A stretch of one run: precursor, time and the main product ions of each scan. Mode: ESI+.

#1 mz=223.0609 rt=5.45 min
m/z (Th),rel. int.
151.022,998
189.028,1301
190.999,4836
196.972,1183
207.030,3955
209.009,9999
210.006,1655
211.006,1367

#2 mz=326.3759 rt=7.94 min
m/z (Th),rel. int.
186.220,3037
326.377,9999

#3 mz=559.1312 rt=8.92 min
m/z (Th),rel. int.
223.061,303
224.062,367
225.045,644
227.041,415
285.005,296
287.007,430
299.068,344
301.054,471
356.068,359
357.067,1033
559.131,9999

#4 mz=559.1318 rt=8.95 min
m/z (Th),rel. int.
223.063,614
301.052,484
356.068,442
357.064,895
358.066,463
559.132,9999

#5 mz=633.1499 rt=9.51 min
m/z (Th),rel. int.
167.054,240
223.062,693
224.060,478
225.058,671
227.039,208
281.050,264
285.008,625
286.011,300
287.007,435
299.059,519
300.062,394
301.058,551
355.069,814
356.070,619
357.065,1863
358.066,388
359.062,217
360.030,211
361.023,487
371.100,238
373.093,256
633.150,9999

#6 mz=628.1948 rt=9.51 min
m/z (Th),rel. int.
167.052,683
207.031,686
223.061,5786
224.062,1556
225.042,1848
266.995,677
281.047,1106
285.008,3608
286.008,829
297.081,751
299.060,5449
300.061,1339
301.057,922
341.016,781
355.069,9999
356.070,3523
357.066,2138
359.026,2269
360.031,784
371.098,1656
372.101,607
429.088,759

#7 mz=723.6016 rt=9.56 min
m/z (Th),rel. int.
603.526,89
625.522,58
723.601,9999

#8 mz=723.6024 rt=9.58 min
m/z (Th),rel. int.
184.073,256
603.537,488
625.515,426
723.602,9999

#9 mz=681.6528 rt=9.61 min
m/z (Th),rel. int.
100.111,704
364.356,1666
381.384,9999
382.386,2243
645.630,7895
646.634,5004
647.634,481
663.638,902
664.643,593

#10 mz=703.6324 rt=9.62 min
m/z (Th),rel. int.
155.008,239
184.072,1059
265.249,329
339.291,425
355.297,236
384.326,1742
385.332,764
401.351,708
402.353,422
603.533,2983
604.543,916
605.554,627
665.597,742
666.603,354
703.632,9999

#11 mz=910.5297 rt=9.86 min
m/z (Th),rel. int.
184.070,493
303.986,433
305.980,9999
306.978,1660
908.525,414
910.527,4108

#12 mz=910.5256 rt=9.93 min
m/z (Th),rel. int.
104.106,598
184.071,616
305.980,9999
306.981,1858
603.536,442
605.550,496
906.751,496
908.519,563
910.526,3520

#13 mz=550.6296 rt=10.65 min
m/z (Th),rel. int.
298.345,282
550.628,9999

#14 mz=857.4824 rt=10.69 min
m/z (Th),rel. int.
411.351,574
439.380,574
461.361,460
517.430,414
689.570,9999
690.574,5014
691.575,1244

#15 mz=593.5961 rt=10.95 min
m/z (Th),rel. int.
308.296,769
309.325,1538
310.310,9999
311.309,1572
312.316,456
327.334,3264
328.337,593
593.601,980

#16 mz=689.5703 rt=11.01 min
m/z (Th),rel. int.
239.234,302
411.344,1800
412.344,360
433.328,1200
551.498,964
552.510,484
573.480,550
686.447,554
689.569,9999

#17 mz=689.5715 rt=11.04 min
m/z (Th),rel. int.
239.239,459
384.321,1545
385.326,1484
386.338,1618
387.343,2351
401.357,511
403.360,342
411.346,2276
433.327,1817
434.330,563
551.499,922
552.506,476
573.486,485
668.629,433
686.425,485
689.568,9999

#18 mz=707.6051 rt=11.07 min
m/z (Th),rel. int.
705.588,676
707.607,9999

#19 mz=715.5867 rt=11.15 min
m/z (Th),rel. int.
411.348,926
433.325,645
437.361,922
459.346,663
577.520,636
578.520,530
599.495,410
715.583,9999

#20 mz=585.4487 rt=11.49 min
m/z (Th),rel. int.
123.040,400
585.446,9999

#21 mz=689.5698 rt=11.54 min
m/z (Th),rel. int.
383.319,1650
405.298,476
411.349,972
433.324,761
579.534,1252
601.516,638
686.442,1463
687.557,958
689.568,9999

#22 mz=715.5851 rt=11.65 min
m/z (Th),rel. int.
411.342,651
433.332,534
606.559,534
655.600,473
713.564,687
715.585,9999

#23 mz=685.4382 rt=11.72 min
m/z (Th),rel. int.
383.308,500
431.313,568
685.436,9999

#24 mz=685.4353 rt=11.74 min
m/z (Th),rel. int.
685.436,9999

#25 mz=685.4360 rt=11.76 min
m/z (Th),rel. int.
685.436,9999

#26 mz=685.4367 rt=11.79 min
m/z (Th),rel. int.
685.437,9999

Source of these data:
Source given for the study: food metagenome
Mass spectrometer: maXis
Preparation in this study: Standard ethanol extraction of food; C18 reversed-phase UHPLC; Bruker maXis Impact qTOF, positive polarity LC-MS/MS.
Method: C18 UHPLC, positive mode, maXis Impact
Extract: ethanol
Material: Ham (fat part)
Dataset: GFOP - Food - plate25 complex mixed
Accession: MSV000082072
